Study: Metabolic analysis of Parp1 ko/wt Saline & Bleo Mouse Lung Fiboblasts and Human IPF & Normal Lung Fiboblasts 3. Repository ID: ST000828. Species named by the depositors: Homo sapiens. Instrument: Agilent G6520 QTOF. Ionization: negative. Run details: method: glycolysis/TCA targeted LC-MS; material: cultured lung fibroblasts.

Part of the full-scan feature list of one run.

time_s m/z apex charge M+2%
1386 272.878 6.0e2 - -
1386 173.078 5.9e2 - -
1386 129.091 5.0e2 - -
1387 306.072 6.5e2 - -
1387 339.032 5.0e2 - -
1388 293.889 5.6e2 - -
1389 314.905 7.6e2 - -
1389 311.907 7.1e2 - -
1389 284.264 7.1e2 - -
1389 281.247 5.1e2 - -
1390 276.933 6.4e2 - -
1391 255.821 9.0e2 - -
1391 1005.964 7.5e2 - -
1391 299.004 7.5e2 - -
1391 272.887 7.4e2 - -
1391 257.816 5.5e2 - -
1392 263.049 6.9e2 - -
1392 581.955 6.9e2 - -
1393 171.138 7.3e2 - -
1393 248.045 7.1e2 - -
1393 470.260 5.5e2 - -
1394 171.102 6.9e2 - -
1396 1080.009 7.2e2 - -
1396 186.973 6.6e2 - -
1396 195.033 6.5e2 - -
1396 227.199 6.2e2 - -
1399 284.268 8.2e2 - -
1399 728.995 4.9e2 - -
1400 366.885 7.4e2 - -
1400 211.929 5.6e2 - -
1401 257.923 8.0e2 - -
1401 227.203 6.4e2 - -
1401 171.134 5.7e2 - -
1401 214.913 5.6e2 - -
1402 487.281 7.9e2 - -
1402 192.068 5.8e2 - -
1402 209.066 5.3e2 - -
1403 284.266 9.6e2 - -
1403 314.903 8.6e2 - -
1403 332.914 7.8e2 - -
1403 271.083 5.5e2 - -
1403 581.951 5.3e2 - -
1404 257.818 8.2e2 - -
1405 263.054 7.7e2 - -
1405 196.903 6.4e2 - -
1405 177.041 6.1e2 - -
1406 119.135 1.0e3 - -
1407 299.005 8.5e2 - -
1407 882.021 5.4e2 - -
1407 211.932 5.2e2 - -
1408 306.074 6.8e2 - -
1409 128.035 1.0e3 - -
1409 173.076 6.7e2 - -
1409 160.840 5.4e2 - -
1409 423.091 5.1e2 - -
1411 186.972 6.2e2 - -
1413 310.900 1.0e3 - -
1413 219.843 7.0e2 - -
1413 313.906 5.1e2 - -
1414 116.971 8.0e2 - -
1414 276.931 7.1e2 - -
1415 270.938 5.5e2 - -
1416 234.921 9.7e2 - -
1416 1007.994 6.8e2 - -
1416 121.032 6.3e2 - -
1417 470.254 6.0e2 - -
1418 253.017 5.4e2 - -
1420 143.107 7.9e2 - -
1420 294.991 5.2e2 - -
1422 331.917 6.6e2 - -
1422 259.920 5.9e2 - -
1424 156.945 9.5e2 - -
1427 311.910 6.2e2 - -
1428 305.021 6.2e2 - -
1428 978.974 5.9e2 - -
1428 195.809 5.8e2 - -
1428 195.906 5.3e2 - -
1429 135.892 5.9e2 - -
1430 329.919 7.6e2 - -
1430 257.820 7.5e2 - -
1430 1008.006 5.0e2 - -
1432 372.966 5.2e2 - -
1432 214.910 5.0e2 - -
1433 306.078 7.3e2 - -
1433 195.032 6.2e2 - -
1433 325.009 5.8e2 - -
1433 196.901 5.5e2 - -
1434 176.045 1.0e3 - -
1435 310.899 8.5e2 - -
1435 257.922 5.8e2 - -
1436 227.201 6.1e2 - -
1437 171.137 7.9e2 - -
1437 856.980 7.1e2 - -
1437 940.001 5.0e2 - -
1438 882.020 6.5e2 - -
1438 299.004 5.9e2 - -
1438 197.806 4.9e2 - -
1439 364.887 8.0e2 - -
1439 271.082 6.2e2 - -
1439 219.844 5.3e2 - -
1439 192.067 4.9e2 - -
1440 314.907 7.7e2 - -
1440 115.075 7.6e2 - -
1440 121.032 5.0e2 - -
1441 186.973 6.5e2 - -
1441 270.936 5.1e2 - -
1441 212.927 5.1e2 - -
1442 272.883 8.6e2 - -
1442 116.928 5.4e2 - -
1443 116.971 9.7e2 - -
1444 336.895 1.1e3 - -
1445 287.912 6.6e2 - -
1445 284.263 5.7e2 - -
1446 248.047 7.5e2 - -
1448 257.817 5.7e2 - -
1449 227.198 5.7e2 - -
1451 487.284 7.1e2 - -
1451 311.907 5.3e2 - -
1452 259.919 7.2e2 - -
1452 121.029 6.4e2 - -
1452 209.068 6.4e2 - -
1452 325.014 6.0e2 - -
1453 177.036 5.4e2 - -
1454 281.247 5.1e2 - -
1455 314.902 5.9e2 - -
1456 255.821 5.5e2 - -
1456 214.914 5.1e2 - -
1458 827.991 7.5e2 - -
1458 487.288 6.3e2 - -
1458 313.905 6.3e2 - -
1459 287.910 7.8e2 - -
1460 1005.969 9.5e2 - -
1460 241.216 7.4e2 - -
1460 299.005 6.6e2 - -
1460 253.020 5.0e2 - -
1461 211.063 6.7e2 - -
1462 263.056 7.7e2 - -
1462 314.907 5.6e2 - -
1463 257.921 7.5e2 - -
1463 257.821 6.6e2 - -
1463 470.250 5.8e2 - -
1463 186.971 5.8e2 - -
1464 364.892 6.7e2 - -
1464 195.904 5.2e2 - -
1465 1080.008 7.1e2 - -
1465 116.972 6.5e2 - -
1465 709.940 5.3e2 - -
1466 248.043 8.1e2 - -
1467 272.885 6.4e2 - -
1468 305.021 7.0e2 - -
1468 192.956 6.9e2 - -
1468 176.895 5.0e2 - -
1469 581.954 5.7e2 - -
1470 197.808 6.4e2 - -
1472 209.935 1.0e3 - -
1472 310.901 9.5e2 - -
1472 259.917 6.6e2 - -
1472 196.903 6.5e2 - -
1472 255.819 6.1e2 - -
1473 299.000 5.5e2 - -
1473 693.973 5.3e2 - -
1474 364.890 9.2e2 - -
1474 257.924 7.2e2 - -
1474 257.820 6.5e2 - -
1475 248.041 7.3e2 - -
1475 214.912 6.5e2 - -
1476 299.006 5.8e2 - -
1476 171.105 5.1e2 - -
1477 208.073 7.0e2 - -
1477 728.992 6.0e2 - -
1478 310.897 7.6e2 - -
1478 171.137 7.3e2 - -
1479 332.914 7.3e2 - -
1479 1177.238 5.0e2 - -
1481 982.310 9.7e2 - -
1481 227.201 7.0e2 - -
1481 325.016 6.7e2 - -
1482 241.215 7.1e2 - -
1482 121.032 5.3e2 - -
1483 248.044 8.3e2 - -
1483 272.881 8.2e2 - -
1483 287.911 6.3e2 - -
1483 135.894 5.4e2 - -
1483 211.930 5.2e2 - -
1484 211.934 5.0e2 - -
1484 866.003 4.9e2 - -
1485 276.932 5.7e2 - -
1486 173.077 6.4e2 - -
1487 171.101 7.8e2 - -
1487 909.052 7.0e2 - -
1487 255.821 6.4e2 - -
1487 725.530 5.4e2 - -
1488 177.036 5.0e2 - -
1489 311.907 5.6e2 - -
1491 310.902 8.9e2 - -
1492 284.265 7.0e2 - -
1492 177.041 6.6e2 - -
1492 162.840 4.9e2 - -
1494 143.105 7.8e2 - -
1494 255.820 6.6e2 - -
